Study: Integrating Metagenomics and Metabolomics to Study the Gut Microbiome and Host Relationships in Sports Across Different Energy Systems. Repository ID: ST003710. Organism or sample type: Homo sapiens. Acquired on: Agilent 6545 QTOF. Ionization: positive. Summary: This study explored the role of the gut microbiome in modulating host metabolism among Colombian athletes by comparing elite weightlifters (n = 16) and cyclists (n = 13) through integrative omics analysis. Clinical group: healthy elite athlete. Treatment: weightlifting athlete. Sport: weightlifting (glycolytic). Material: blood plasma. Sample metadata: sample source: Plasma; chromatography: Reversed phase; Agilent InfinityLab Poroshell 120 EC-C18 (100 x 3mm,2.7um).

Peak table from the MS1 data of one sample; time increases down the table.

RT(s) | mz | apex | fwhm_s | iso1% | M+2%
568 | 1079.561 | 4.3e3 | 12 | 44 | 22
568 | 1086.880 | 3.4e3 | 7 | - | -
568 | 959.334 | 3.3e3 | 9 | - | -
568 | 959.391 | 3.2e3 | 8 | - | -
568 | 966.450 | 2.8e3 | 6 | - | -
568 | 1070.932 | 2.3e3 | 12 | 114 | -
568 | 1086.812 | 2.1e3 | 18 | 91 | 69
568 | 1023.765 | 1.8e3 | 8 | 86 | -
568 | 1071.554 | 1.6e3 | 11 | - | -
568 | 1016.249 | 1.6e3 | 8 | - | -
568 | 1072.746 | 1.6e3 | 11 | - | -
568 | 959.730 | 1.4e3 | 5 | - | -
568 | 1016.297 | 1.3e3 | 11 | - | -
568 | 1090.813 | 1.2e3 | 8 | - | -
568 | 966.838 | 1.2e3 | 12 | - | -
569 | 1079.000 | 7.7e3 | 11 | - | -
569 | 1015.883 | 4.9e3 | 11 | 27 | -
569 | 1071.372 | 3.6e3 | 8 | - | -
569 | 1071.185 | 3.0e3 | 19 | - | -
569 | 1079.624 | 2.9e3 | 9 | 71 | -
569 | 1071.122 | 2.8e3 | 16 | - | -
569 | 1008.350 | 2.0e3 | 14 | - | -
569 | 1008.238 | 1.9e3 | 5 | - | -
569 | 966.335 | 1.8e3 | 6 | 149 | -
569 | 1008.405 | 1.8e3 | 9 | - | -
569 | 1080.868 | 1.8e3 | 12 | - | -
569 | 1071.001 | 1.8e3 | 11 | 89 | -
569 | 1073.055 | 1.8e3 | 9 | - | -
569 | 1008.056 | 1.6e3 | 7 | - | -
569 | 1009.880 | 1.6e3 | 4 | - | -
569 | 1088.918 | 1.6e3 | 6 | - | -
569 | 1015.478 | 1.6e3 | 11 | - | -
569 | 1072.768 | 1.5e3 | 7 | - | -
569 | 1019.165 | 1.3e3 | 9 | - | -
569 | 87.924 | 1.3e3 | 21 | - | -
569 | 520.338 | 1.3e3 | 16 | - | -
569 | 959.167 | 1.3e3 | 9 | 141 | -
569 | 1080.427 | 1.3e3 | 12 | - | -
570 | 1015.588 | 5.4e3 | 8 | - | -
570 | 1079.574 | 3.9e3 | 12 | - | -
570 | 1071.308 | 3.6e3 | 7 | - | -
570 | 1071.247 | 3.0e3 | 8 | - | -
570 | 1072.929 | 2.4e3 | 6 | - | -
570 | 1008.299 | 2.2e3 | 7 | - | -
570 | 1088.631 | 2.1e3 | 10 | - | -
570 | 1072.809 | 2.0e3 | 11 | - | -
570 | 1079.753 | 2.0e3 | 8 | - | -
570 | 1072.686 | 1.6e3 | 14 | - | -
570 | 1070.806 | 1.3e3 | 8 | - | -
571 | 1072.871 | 2.1e3 | 11 | - | -
571 | 1071.058 | 1.9e3 | 11 | - | -
571 | 1086.300 | 1.4e3 | 20 | - | -
572 | 214.253 | 2.7e3 | 7 | - | -
572 | 1008.114 | 1.6e3 | 9 | - | -
572 | 286.143 | 1.5e3 | 4 | - | -
573 | 277.253 | 1.4e3 | 18 | - | -
574 | 1071.106 | 1.6e3 | 7 | - | -
574 | 369.352 | 1.3e3 | 6 | - | -
575 | 316.285 | 3.0e3 | 5 | - | -
575 | 67.998 | 1.4e3 | 47 | - | -
575 | 1016.092 | 1.2e3 | 6 | - | -
576 | 1023.181 | 1.9e3 | 6 | - | -
578 | 358.296 | 7.5e3 | 5 | 19 | -
578 | 105.034 | 4.1e3 | 5 | - | -
578 | 272.258 | 2.0e3 | 6 | - | -
578 | 106.992 | 1.9e3 | 13 | - | -
578 | 183.081 | 1.3e3 | 4 | - | -
579 | 222.112 | 1.3e3 | 11 | - | -
580 | 270.280 | 1.5e3 | 6 | - | -
580 | 158.153 | 1.2e3 | 18 | - | -
581 | 582.248 | 7.3e3 | 5 | - | -
581 | 368.280 | 2.6e3 | 4 | - | -
581 | 1015.770 | 1.8e3 | 8 | - | -
581 | 76.943 | 1.5e3 | 11 | - | -
581 | 581.241 | 1.3e3 | 6 | - | -
581 | 1023.533 | 1.2e3 | 5 | - | -
582 | 370.296 | 5.7e3 | 5 | 31 | -
582 | 1079.513 | 1.2e3 | 8 | - | -
583 | 1079.497 | 1.4e3 | 11 | 96 | -
583 | 209.154 | 1.2e3 | 6 | - | -
584 | 1079.382 | 3.7e3 | 6 | - | -
585 | 228.269 | 2.8e3 | 8 | - | -
585 | 121.072 | 1.4e3 | 67 | - | -
585 | 414.322 | 1.4e3 | 6 | - | -
585 | 1086.175 | 1.2e3 | 10 | - | -
586 | 1015.831 | 1.3e3 | 6 | - | -
587 | 93.984 | 1.3e3 | 6 | - | -
587 | 1087.451 | 1.3e3 | 15 | - | -
588 | 394.295 | 6.1e3 | 5 | - | -
588 | 1087.198 | 1.6e3 | 11 | - | -
590 | 585.271 | 5.1e3 | 4 | 33 | -
590 | 311.223 | 1.4e3 | 4 | - | -
590 | 198.185 | 1.3e3 | 6 | - | -
591 | 235.133 | 2.8e3 | 4 | - | -
591 | 1087.184 | 1.7e3 | 18 | - | -
591 | 313.321 | 1.3e3 | 5 | - | -
591 | 1079.572 | 1.2e3 | 13 | - | -
592 | 328.031 | 6.4e3 | 4 | - | -
592 | 329.316 | 5.9e3 | 4 | 22 | -
592 | 294.009 | 5.6e3 | 4 | - | -
592 | 296.005 | 3.2e3 | 5 | - | -
592 | 325.027 | 2.8e3 | 4 | - | -
592 | 55.935 | 2.4e3 | 83 | - | -
592 | 270.007 | 1.9e3 | 3 | - | -
595 | 70.942 | 2.0e3 | 7 | - | -
595 | 1086.941 | 1.3e3 | 8 | - | -
596 | 268.264 | 8.6e3 | 5 | 17 | -
596 | 394.296 | 3.0e3 | 5 | - | -
596 | 393.309 | 1.4e3 | 3 | - | -
597 | 129.054 | 6.6e3 | 4 | - | -
597 | 214.042 | 4.5e3 | 4 | - | -
597 | 117.070 | 4.5e3 | 4 | - | -
597 | 147.065 | 4.5e3 | 5 | - | -
597 | 215.048 | 4.4e3 | 4 | - | -
597 | 295.118 | 3.6e3 | 5 | - | -
597 | 397.202 | 2.6e3 | 4 | - | -
597 | 91.054 | 2.5e3 | 5 | - | -
597 | 184.073 | 2.4e3 | 6 | - | -
597 | 460.270 | 2.3e3 | 4 | - | -
597 | 852.402 | 2.2e3 | 3 | - | -
597 | 217.046 | 1.8e3 | 4 | - | -
597 | 157.100 | 1.5e3 | 9 | - | -
597 | 123.117 | 1.5e3 | 8 | - | -
597 | 1087.318 | 1.5e3 | 24 | - | -
598 | 104.062 | 6.0e3 | 6 | - | -
598 | 133.065 | 5.3e3 | 4 | - | -
598 | 105.070 | 5.3e3 | 5 | - | -
598 | 103.054 | 4.3e3 | 6 | - | -
598 | 77.039 | 3.6e3 | 6 | - | -
598 | 446.254 | 3.3e3 | 4 | 26 | -
598 | 263.128 | 2.3e3 | 4 | - | -
598 | 111.044 | 2.0e3 | 5 | - | -
598 | 207.138 | 1.7e3 | 6 | - | -
598 | 441.208 | 1.6e3 | 6 | - | -
598 | 69.034 | 1.5e3 | 5 | - | -
599 | 195.065 | 2.3e3 | 6 | - | -
599 | 1087.379 | 1.3e3 | 11 | - | -
600 | 205.123 | 9.0e3 | 5 | 19 | -
600 | 177.128 | 7.3e3 | 6 | - | -
600 | 149.060 | 5.1e3 | 6 | - | -
600 | 273.110 | 3.6e3 | 5 | - | -
600 | 463.305 | 2.2e3 | 3 | - | -
600 | 89.940 | 1.8e3 | 25 | - | -
603 | 121.028 | 4.3e3 | 6 | - | -
603 | 167.070 | 3.8e3 | 4 | - | -
603 | 201.127 | 2.0e3 | 6 | - | -
603 | 243.138 | 1.9e3 | 5 | - | -
603 | 121.072 | 1.4e3 | 62 | - | -
603 | 99.958 | 1.3e3 | 25 | - | -
604 | 106.086 | 6.9e3 | 5 | - | -
604 | 310.236 | 3.9e3 | 5 | 20 | -
604 | 227.200 | 1.7e3 | 6 | - | -
604 | 520.340 | 1.3e3 | 12 | - | -
605 | 121.064 | 2.3e3 | 118 | - | -
605 | 282.280 | 1.3e3 | 5 | - | -
606 | 344.280 | 4.8e3 | 4 | - | -
606 | 362.245 | 3.3e3 | 4 | 24 | -
606 | 247.242 | 1.4e3 | 4 | - | -
611 | 370.296 | 7.9e3 | 4 | 33 | -
611 | 518.324 | 4.6e3 | 4 | 44 | -
611 | 286.131 | 2.3e3 | 3 | - | -
611 | 300.326 | 1.4e3 | 6 | - | -
611 | 96.937 | 1.2e3 | 4 | - | -
612 | 396.312 | 7.0e3 | 4 | - | -
612 | 583.255 | 3.0e3 | 4 | - | -
612 | 111.044 | 2.0e3 | 9 | - | -
612 | 607.252 | 1.9e3 | 5 | - | -
612 | 1079.121 | 1.4e3 | 15 | - | -
613 | 490.290 | 6.0e3 | 4 | - | -
613 | 184.073 | 5.2e3 | 6 | - | -
613 | 415.212 | 4.6e3 | 5 | - | -
613 | 119.086 | 4.3e3 | 5 | - | -
613 | 437.194 | 3.9e3 | 4 | 15 | -
613 | 104.107 | 3.9e3 | 6 | - | -
613 | 101.060 | 2.7e3 | 4 | - | -
613 | 510.278 | 1.9e3 | 4 | - | -
613 | 606.258 | 1.7e3 | 4 | - | -
613 | 135.117 | 1.4e3 | 6 | - | -
613 | 506.267 | 1.3e3 | 4 | - | -
615 | 542.325 | 6.9e3 | 5 | 33 | -
615 | 338.216 | 2.3e3 | 4 | - | -
615 | 228.269 | 1.8e3 | 6 | - | -
615 | 429.299 | 1.5e3 | 5 | - | -
616 | 317.361 | 7.6e3 | 5 | - | -
616 | 106.087 | 4.6e3 | 4 | - | -
616 | 178.123 | 1.2e3 | 7 | - | -
617 | 272.296 | 5.2e3 | 4 | - | -
619 | 116.973 | 2.3e3 | 22 | - | -
619 | 357.279 | 1.7e3 | 4 | - | -
620 | 512.336 | 6.6e3 | 5 | 20 | -
620 | 282.279 | 1.4e3 | 4 | - | -
621 | 492.308 | 1.2e3 | 13 | - | -
622 | 224.128 | 3.6e3 | 28 | - | -
622 | 235.206 | 1.9e3 | 39 | - | -
624 | 500.278 | 3.1e3 | 4 | - | -
624 | 382.273 | 2.9e3 | 5 | - | -
624 | 540.307 | 1.7e3 | 3 | - | -
625 | 194.118 | 4.3e3 | 97 | - | -
625 | 265.182 | 1.6e3 | 4 | - | -
626 | 486.380 | 1.3e3 | 5 | - | -
